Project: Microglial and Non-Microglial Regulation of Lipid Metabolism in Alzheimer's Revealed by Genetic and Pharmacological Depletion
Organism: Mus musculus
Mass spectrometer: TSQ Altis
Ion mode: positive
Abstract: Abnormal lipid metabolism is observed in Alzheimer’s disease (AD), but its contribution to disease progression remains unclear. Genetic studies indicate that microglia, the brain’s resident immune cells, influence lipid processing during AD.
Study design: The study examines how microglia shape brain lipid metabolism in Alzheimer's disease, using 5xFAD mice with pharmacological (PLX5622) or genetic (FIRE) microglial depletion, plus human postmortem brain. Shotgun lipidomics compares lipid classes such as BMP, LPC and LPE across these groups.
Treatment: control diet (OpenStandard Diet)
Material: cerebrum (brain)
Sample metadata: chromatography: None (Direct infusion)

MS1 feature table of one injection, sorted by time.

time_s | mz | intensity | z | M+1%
399 | 906.1 | 4.6e4 | - | -
399 | 837.2 | 4.2e4 | - | -
399 | 997.8 | 2.9e4 | - | -
400 | 733.7 | 2.5e5 | - | -
400 | 883.5 | 1.1e5 | - | -
400 | 690.1 | 9.0e4 | - | -
400 | 825.8 | 6.4e4 | - | -
400 | 627.9 | 5.0e4 | - | -
400 | 875.0 | 4.7e4 | - | -
400 | 885.0 | 4.2e4 | - | -
400 | 882.3 | 3.6e4 | - | -
401 | 954.8 | 1.8e5 | 1 | 44
401 | 602.4 | 1.0e5 | - | -
401 | 954.0 | 9.7e4 | - | -
401 | 956.3 | 8.2e4 | - | -
401 | 952.1 | 8.2e4 | 1 | 84
401 | 950.6 | 6.2e4 | - | -
401 | 907.2 | 5.0e4 | - | -
401 | 933.2 | 4.5e4 | - | -
401 | 928.2 | 4.4e4 | - | -
401 | 999.4 | 4.3e4 | - | -
401 | 917.2 | 4.2e4 | - | -
401 | 970.1 | 2.8e4 | - | -
402 | 666.7 | 9.4e4 | - | -
402 | 632.3 | 8.1e4 | - | -
402 | 877.5 | 6.9e4 | - | -
402 | 785.3 | 5.7e4 | - | -
402 | 879.5 | 4.7e4 | - | -
402 | 847.5 | 2.0e5 | - | -
402 | 605.4 | 1.6e5 | - | -
402 | 607.0 | 1.5e5 | - | -
402 | 608.9 | 1.3e5 | 1 | 52
402 | 608.2 | 1.3e5 | - | -
402 | 989.1 | 8.0e4 | - | -
402 | 668.7 | 6.5e4 | - | -
402 | 661.1 | 5.1e4 | - | -
403 | 716.4 | 1.4e5 | - | -
403 | 947.2 | 1.4e5 | - | -
403 | 948.0 | 1.4e5 | - | -
403 | 715.5 | 1.3e5 | - | -
403 | 717.4 | 1.3e5 | - | -
403 | 713.4 | 1.2e5 | 1 | 61
403 | 946.5 | 1.1e5 | - | -
403 | 715.0 | 1.1e5 | 1 | 38
403 | 718.2 | 1.0e5 | 1 | 49
403 | 945.8 | 7.9e4 | - | -
403 | 686.4 | 7.2e4 | - | -
403 | 945.4 | 7.0e4 | - | -
403 | 943.0 | 6.9e4 | - | -
403 | 915.7 | 6.5e4 | - | -
403 | 811.9 | 5.5e4 | - | -
403 | 876.3 | 5.1e4 | - | -
403 | 860.3 | 4.9e4 | - | -
403 | 626.8 | 4.2e4 | - | -
403 | 908.6 | 3.8e4 | - | -
404 | 899.8 | 2.1e5 | 1 | 43
404 | 897.9 | 1.9e5 | 1 | 73
404 | 896.6 | 1.1e5 | - | -
404 | 897.2 | 8.8e4 | - | -
404 | 687.0 | 8.7e4 | - | -
404 | 633.4 | 5.8e4 | - | -
404 | 984.1 | 4.4e4 | - | -
404 | 676.8 | 4.3e4 | - | -
404 | 843.3 | 4.1e4 | - | -
404 | 954.5 | 3.4e4 | - | -
404 | 937.5 | 2.9e4 | - | -
404 | 925.7 | 2.8e4 | - | -
405 | 726.7 | 2.1e5 | 1 | 67
405 | 933.5 | 1.5e5 | - | -
405 | 934.0 | 1.1e5 | 1 | 93
405 | 932.8 | 6.1e4 | - | -
405 | 711.5 | 6.0e4 | - | -
405 | 690.4 | 5.6e4 | - | -
405 | 932.2 | 5.1e4 | - | -
405 | 913.2 | 4.9e4 | - | -
405 | 705.7 | 3.9e4 | - | -
406 | 803.7 | 2.5e5 | - | -
406 | 803.0 | 1.6e5 | - | -
406 | 889.0 | 1.3e5 | - | -
406 | 729.4 | 1.2e5 | - | -
406 | 993.5 | 1.1e5 | 1 | 73
406 | 801.7 | 1.0e5 | - | -
406 | 992.8 | 8.6e4 | - | -
406 | 996.8 | 7.7e4 | - | -
406 | 887.0 | 6.9e4 | - | -
406 | 887.9 | 6.6e4 | - | -
406 | 855.1 | 5.5e4 | - | -
406 | 614.8 | 5.0e4 | - | -
406 | 978.1 | 4.2e4 | - | -
406 | 973.0 | 2.5e4 | - | -
406 | 976.3 | 2.4e4 | - | -
406 | 809.6 | 2.5e5 | - | -
406 | 998.7 | 1.1e5 | - | -
406 | 747.9 | 6.8e4 | - | -
406 | 717.0 | 6.0e4 | - | -
406 | 717.9 | 5.5e4 | - | -
407 | 698.4 | 2.5e5 | 1 | 69
407 | 828.7 | 1.7e5 | - | -
407 | 830.2 | 1.3e5 | - | -
407 | 701.0 | 1.2e5 | - | -
407 | 828.2 | 1.1e5 | - | -
407 | 826.7 | 1.0e5 | - | -
407 | 957.1 | 5.7e4 | - | -
407 | 919.9 | 4.4e4 | - | -
407 | 910.3 | 4.0e4 | - | -
407 | 929.4 | 3.9e4 | - | -
407 | 918.9 | 3.4e4 | - | -
408 | 651.4 | 2.0e5 | - | -
408 | 653.5 | 1.8e5 | - | -
408 | 652.6 | 1.7e5 | - | -
408 | 887.4 | 1.1e5 | - | -
408 | 652.0 | 9.8e4 | - | -
408 | 981.5 | 8.9e4 | - | -
408 | 650.4 | 7.1e4 | - | -
408 | 736.0 | 6.0e4 | - | -
408 | 610.0 | 5.9e4 | - | -
408 | 670.8 | 5.0e4 | - | -
408 | 914.1 | 4.7e4 | - | -
408 | 866.1 | 4.4e4 | 1 | 67
409 | 831.5 | 2.2e5 | - | -
409 | 750.5 | 1.9e5 | - | -
409 | 830.6 | 1.9e5 | - | -
409 | 737.6 | 1.7e5 | - | -
409 | 663.5 | 1.7e5 | 1 | 68
409 | 966.8 | 1.1e5 | - | -
409 | 965.3 | 6.0e4 | 1 | 69
409 | 968.3 | 4.7e4 | - | -
409 | 719.1 | 3.3e4 | - | -
410 | 722.5 | 2.3e5 | - | -
410 | 725.6 | 2.3e5 | 1 | 46
410 | 724.8 | 2.3e5 | - | -
410 | 781.0 | 2.0e5 | - | -
410 | 975.8 | 1.2e5 | 1 | 92
410 | 974.9 | 1.1e5 | - | -
410 | 711.1 | 9.9e4 | - | -
410 | 773.1 | 5.8e4 | - | -
410 | 661.7 | 5.5e4 | - | -
410 | 850.9 | 5.4e4 | - | -
410 | 622.6 | 3.6e4 | - | -
410 | 760.5 | 1.9e5 | 1 | 48
410 | 927.8 | 1.2e5 | 1 | 79
410 | 926.8 | 1.1e5 | - | -
410 | 930.0 | 1.0e5 | 1 | 73
410 | 925.9 | 9.6e4 | - | -
410 | 860.5 | 8.9e4 | - | -
410 | 662.6 | 6.8e4 | - | -
410 | 924.2 | 5.7e4 | - | -
410 | 924.8 | 5.2e4 | - | -
410 | 838.1 | 5.1e4 | - | -
410 | 906.7 | 3.8e4 | - | -
410 | 900.2 | 2.8e4 | - | -
410 | 992.2 | 2.7e4 | - | -
411 | 913.7 | 2.5e5 | 1 | 37
411 | 862.5 | 1.2e5 | - | -
411 | 820.7 | 8.0e4 | - | -
411 | 986.1 | 5.1e4 | - | -
411 | 911.8 | 4.2e4 | - | -
411 | 678.2 | 3.2e4 | - | -
412 | 667.3 | 2.0e5 | 1 | 45
412 | 663.9 | 1.3e5 | - | -
412 | 665.4 | 1.1e5 | - | -
412 | 665.0 | 9.8e4 | - | -
412 | 663.1 | 9.0e4 | - | -
412 | 734.1 | 6.3e4 | - | -
412 | 893.9 | 6.0e4 | - | -
412 | 727.9 | 5.8e4 | - | -
412 | 999.1 | 5.4e4 | - | -
412 | 744.9 | 5.3e4 | - | -
412 | 904.4 | 4.9e4 | - | -
412 | 916.6 | 4.8e4 | - | -
412 | 938.1 | 4.7e4 | - | -
412 | 999.6 | 3.8e4 | - | -
412 | 837.0 | 3.6e4 | - | -
412 | 977.1 | 2.7e4 | - | -
413 | 603.5 | 2.2e5 | 1 | 60
413 | 600.3 | 1.4e5 | - | -
413 | 707.5 | 1.1e5 | - | -
413 | 945.9 | 1.0e5 | 1 | 76
413 | 706.3 | 8.3e4 | - | -
413 | 877.1 | 4.6e4 | - | -
413 | 989.8 | 4.1e4 | - | -
413 | 655.9 | 4.1e4 | - | -
413 | 869.3 | 3.9e4 | - | -
413 | 858.0 | 3.6e4 | - | -
413 | 935.9 | 3.2e4 | - | -
414 | 732.3 | 1.5e5 | - | -
414 | 738.0 | 9.4e4 | - | -
414 | 966.6 | 8.0e4 | 1 | 91
414 | 746.5 | 6.6e4 | - | -
414 | 963.1 | 5.7e4 | - | -
414 | 621.3 | 4.3e4 | - | -
414 | 732.9 | 4.2e4 | - | -
414 | 950.8 | 4.1e4 | - | -
414 | 871.1 | 4.0e4 | - | -
414 | 895.9 | 1.8e5 | 1 | 52
414 | 894.5 | 1.4e5 | - | -
414 | 897.5 | 1.2e5 | - | -
414 | 892.5 | 8.9e4 | - | -
414 | 960.0 | 6.1e4 | - | -
414 | 959.2 | 5.0e4 | - | -
